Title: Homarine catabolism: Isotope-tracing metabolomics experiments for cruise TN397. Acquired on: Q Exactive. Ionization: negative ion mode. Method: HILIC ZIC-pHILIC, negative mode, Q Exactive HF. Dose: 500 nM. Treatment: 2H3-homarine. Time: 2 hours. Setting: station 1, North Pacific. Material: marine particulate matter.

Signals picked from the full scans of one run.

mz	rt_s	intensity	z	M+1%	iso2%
61.9871	1198	1.0e6	-	-	-
61.0166	1198	8.0e5	-	-	-
98.9656	1200	5.5e5	-	-	-
80.9640	1204	9.2e5	-	-	-
61.9959	1204	5.0e5	-	-	-
212.0747	1205	2.6e7	-	-	-
96.9589	1205	6.9e6	-	-	-
61.9871	1205	1.4e6	-	-	-
214.0705	1205	1.1e6	-	-	-
65.0133	1218	6.3e5	-	-	-
106.0399	1219	4.7e6	1	5	-
107.0352	1219	1.6e6	-	-	-
109.0396	1219	1.4e6	-	-	-
61.9871	1219	1.1e6	-	-	-
91.0290	1219	8.6e5	-	-	-
132.0557	1219	7.3e5	-	-	-
92.0242	1219	6.2e5	-	-	-
145.0511	1219	5.5e5	-	-	-
83.0239	1223	1.7e6	-	-	-
68.0129	1223	7.0e5	-	-	-
132.9833	1223	5.7e5	-	-	-
61.0165	1227	8.6e5	-	-	-
61.9871	1229	9.9e5	-	-	-
61.0174	1229	7.7e5	-	-	-
83.0239	1237	1.2e6	-	-	-
61.0166	1240	7.7e5	-	-	-
106.0399	1248	2.0e6	1	6	-
83.0239	1248	9.9e5	-	-	-
61.9871	1248	9.7e5	-	-	-
107.0352	1249	5.0e5	-	-	-
61.9871	1259	8.4e5	-	-	-
61.9871	1266	8.2e5	-	-	-
61.0165	1267	5.7e5	-	-	-
61.0175	1267	5.1e5	-	-	-
106.0399	1268	2.9e6	1	7	-
109.0396	1268	8.4e5	-	-	-
107.0352	1268	8.1e5	-	-	-
91.0290	1268	6.0e5	-	-	-
106.0399	1269	1.6e6	1	11	-
61.9871	1273	8.2e5	-	-	-
96.9590	1279	9.1e5	-	-	-
96.9590	1299	4.7e6	-	-	-
107.0352	1299	4.9e5	-	-	-
61.9871	1300	8.5e5	-	-	-
106.0400	1300	7.3e5	-	-	-
61.0166	1302	5.9e5	-	-	-
61.9871	1305	7.4e5	-	-	-
96.9590	1306	7.5e5	-	-	-
61.9871	1315	7.4e5	-	-	-
61.9871	1319	7.5e5	-	-	-
61.9871	1330	7.4e5	-	-	-
61.9871	1336	7.7e5	-	-	-
61.9871	1346	7.0e5	-	-	-
61.9871	1352	8.1e5	-	-	-
83.0239	1354	8.6e5	-	-	-
106.0400	1355	1.2e6	-	-	-
61.0167	1356	7.5e5	-	-	-
61.9871	1357	8.0e5	-	-	-
83.0239	1369	6.5e5	-	-	-
132.9833	1373	6.2e5	-	-	-
61.9960	1377	4.8e5	-	-	-
96.9590	1380	8.0e5	-	-	-
61.9871	1380	7.0e5	-	-	-
83.0239	1383	7.0e5	-	-	-
96.9590	1394	1.4e6	-	-	-
61.0166	1394	5.2e5	-	-	-
132.9833	1396	8.6e5	-	-	-
74.9926	1399	3.7e6	1	13	17
61.9954	1407	5.0e6	-	-	-
61.9871	1415	6.8e5	-	-	-
61.0166	1415	6.4e5	-	-	-
96.9686	1416	6.3e5	-	-	-
96.9590	1417	5.7e5	-	-	-
61.9954	1418	4.8e6	-	-	-
98.0236	1419	6.8e5	-	-	-
83.0239	1421	2.9e6	-	-	-
82.0287	1422	5.9e5	-	-	-
136.0507	1426	7.4e5	-	-	-
132.0557	1427	5.0e5	-	-	-
132.9833	1428	7.7e5	-	-	-
136.0506	1430	8.3e5	-	-	-
82.0287	1430	5.8e5	-	-	-
75.0076	1430	5.7e5	-	-	-
95.0239	1432	7.2e5	-	-	-
86.0236	1432	7.7e5	-	-	-
82.0286	1432	6.6e5	-	-	-
61.0174	1434	5.1e5	-	-	-
107.0356	1438	4.8e5	-	-	-
94.9795	1441	9.1e5	-	-	-
82.0287	1441	7.9e5	-	-	-
90.9702	1442	2.7e6	-	-	-
74.9926	1443	3.5e6	-	-	-
213.0782	1443	2.8e6	1	4	-
80.9640	1443	1.4e6	-	-	-
95.0239	1443	8.8e5	-	-	-
66.0085	1443	5.3e5	-	-	-
61.0006	1443	4.9e5	-	-	-
132.0557	1444	5.9e5	-	-	-
62.9961	1445	4.5e6	-	-	-
113.0346	1445	5.5e5	-	-	-
